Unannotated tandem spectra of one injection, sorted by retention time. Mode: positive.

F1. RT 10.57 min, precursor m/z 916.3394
mass      rel_int
-------------------
610.8726  45
611.8793  467
612.8859  418
613.8911  166
916.3393  999

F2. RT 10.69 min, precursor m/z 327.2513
mass      rel_int
-------------------
57.0730   106
127.1118  134
215.0257  48
224.9780  439
266.1493  48
266.9905  793
327.2529  999

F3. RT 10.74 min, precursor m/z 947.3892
mass      rel_int
-------------------
610.8744  83
611.8742  88
612.8790  69
613.8890  20
641.9280  9
642.9299  230
643.9338  192
644.9394  123
645.9424  52
857.7471  42
857.7907  13
947.3880  999

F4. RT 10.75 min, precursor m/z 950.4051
mass      rel_int
-------------------
612.8868  21
613.8901  228
644.9388  37
645.9468  475
646.9507  38
950.4073  999

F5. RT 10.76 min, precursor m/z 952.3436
mass      rel_int
-------------------
613.8889  30
614.8935  57
615.9008  74
615.9362  6
616.8965  8
643.9385  8
645.9476  60
646.9473  148
647.9517  155
863.5405  13
892.0897  12
949.2797  11
952.3500  999

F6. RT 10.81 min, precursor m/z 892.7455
mass      rel_int
-------------------
323.0982  163
339.0920  46
575.3751  249
591.3723  97
593.3900  102
815.6437  59
827.6602  743
845.6688  589
857.7048  999
875.7151  362
892.7454  809

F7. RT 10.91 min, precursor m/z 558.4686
mass      rel_int
-------------------
88.1125   716
127.1074  29
155.1459  48
169.1313  41
327.2522  58
355.2810  218
369.2604  86
383.3121  100
397.2943  233
397.3327  80
541.1602  30
558.4704  999

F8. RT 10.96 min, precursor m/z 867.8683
mass      rel_int
-------------------
579.5333  758
580.5372  999
582.1146  56

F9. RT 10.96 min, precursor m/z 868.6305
mass      rel_int
-------------------
579.5342  351
580.5379  999
581.5411  788

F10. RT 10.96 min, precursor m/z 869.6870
mass      rel_int
-------------------
579.5311  161
580.5380  620
581.5417  999
582.5428  722

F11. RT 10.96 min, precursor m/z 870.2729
mass      rel_int
-------------------
579.5325  123
580.5372  527
581.5411  999
582.5440  804

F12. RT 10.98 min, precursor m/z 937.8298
mass      rel_int
-------------------
88.1130   999
89.1163   103
579.5327  578
871.7737  260
878.8143  90

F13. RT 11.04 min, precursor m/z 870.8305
mass      rel_int
-------------------
579.5349  21
580.5403  132
581.5421  324
582.5430  413
583.5463  269
870.8298  999

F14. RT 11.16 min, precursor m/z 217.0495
mass      rel_int
-------------------
97.9926   56
98.9756   999
115.9638  45
116.9862  61
133.9743  68
158.0119  886
175.9845  216
176.0225  91
217.0480  83

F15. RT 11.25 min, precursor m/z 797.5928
mass      rel_int
-------------------
257.2249  52
309.2086  78
369.2291  138
369.3518  999
527.2099  56
737.4152  48
737.4388  52
737.5698  923
738.5737  50
746.5077  43
755.5812  277
797.5983  617

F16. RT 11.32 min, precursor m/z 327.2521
mass      rel_int
-------------------
57.0728   102
127.1121  114
224.9776  560
266.9888  999
327.2528  922

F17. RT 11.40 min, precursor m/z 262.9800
mass      rel_int
-------------------
83.0022   60
98.9788   39
101.0093  101
101.9504  83
104.9917  540
142.9730  38
142.9939  47
162.0063  46
162.0179  49
180.9753  93
203.0749  65
203.1036  110
244.9080  35
262.9810  999

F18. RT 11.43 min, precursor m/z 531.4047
mass      rel_int
-------------------
57.0756   76
88.1149   64
105.0038  89
273.1852  92
327.2513  249
327.2643  59
356.2807  111
356.2981  140
369.2707  83
369.3043  59
370.2664  161
370.2957  140
449.3544  105
531.4026  999

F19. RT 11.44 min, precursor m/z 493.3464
mass      rel_int
-------------------
102.1285  999
103.1312  265
327.2574  63
349.2382  42
493.3506  983

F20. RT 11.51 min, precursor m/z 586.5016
mass      rel_int
-------------------
88.1125   688
313.2751  28
327.2514  76
355.2891  28
383.3151  42
397.2957  102
413.2677  120
425.3232  30
425.3593  172
525.3900  30
551.5181  44
569.4097  29
569.4291  103
586.4999  999

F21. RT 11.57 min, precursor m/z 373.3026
mass      rel_int
-------------------
88.1110   74
98.9764   105
155.1446  89
263.2393  92
271.9384  999
289.9509  384
290.9406  191
312.9646  130
329.0465  103
331.9544  104
331.9857  104
355.2836  418
356.1089  245
356.1943  77

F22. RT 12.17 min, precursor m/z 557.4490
mass      rel_int
-------------------
59.0630   343
167.0816  18
413.2697  105
479.2572  98
496.9508  42
497.1365  42
497.2636  100
540.1675  22
540.4365  44
557.4503  999

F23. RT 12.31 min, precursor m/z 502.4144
mass      rel_int
-------------------
57.0728   47
88.1132   94
127.1119  131
313.2033  71
313.2371  202
313.2763  53
327.2529  831
341.2333  999
341.2693  736
355.2849  301
467.4105  435
485.3492  116

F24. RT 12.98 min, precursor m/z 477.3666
mass      rel_int
-------------------
59.0624   163
149.0213  234
328.2605  193
345.0965  257
356.9455  361
363.3196  304
372.9370  246
372.9832  246
395.2792  930
416.9083  260
416.9474  282
416.9824  326
460.2830  593
477.3674  999

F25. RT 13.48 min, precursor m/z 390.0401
mass      rel_int
-------------------
57.0731   40
127.1113  60
201.1479  242
229.1808  241
271.9388  74
355.2845  999
373.2989  53

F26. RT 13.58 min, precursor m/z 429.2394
mass      rel_int
-------------------
88.1137   75
102.1286  45
104.9920  27
308.9598  39
309.0551  33
324.9893  57
326.9070  27
326.9623  30
368.9184  36
368.9421  36
368.9800  129
371.1678  22
383.3317  55
429.2397  999

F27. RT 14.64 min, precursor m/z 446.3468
mass      rel_int
-------------------
102.1276  64
201.1489  99
229.1768  146
257.1736  200
257.2099  149
271.1903  90
285.1684  395
285.2047  120
285.2378  56
327.2525  441
341.9789  64
387.0272  59
405.3136  97
411.3464  999

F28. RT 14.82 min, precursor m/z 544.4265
mass      rel_int
-------------------
155.1425  61
327.2525  87
355.2842  999
383.3152  681

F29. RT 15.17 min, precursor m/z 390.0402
mass      rel_int
-------------------
201.1487  184
229.1801  217
271.9379  60
329.9015  77
355.0764  40
355.2855  999

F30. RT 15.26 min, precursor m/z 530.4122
mass      rel_int
-------------------
59.0623   45
88.1127   89
95.0865   32
127.1116  53
141.1256  28
327.2527  259
341.2343  258
341.2671  245
355.2837  686
369.2656  457
369.2982  316
495.4448  37
530.4172  999

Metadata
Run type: standard
Material: lipid standards
Method: positive mode
Dataset: Metabolomics Workbench ST000699 - GNPS - Human vitreous amino acid & lipid analysis
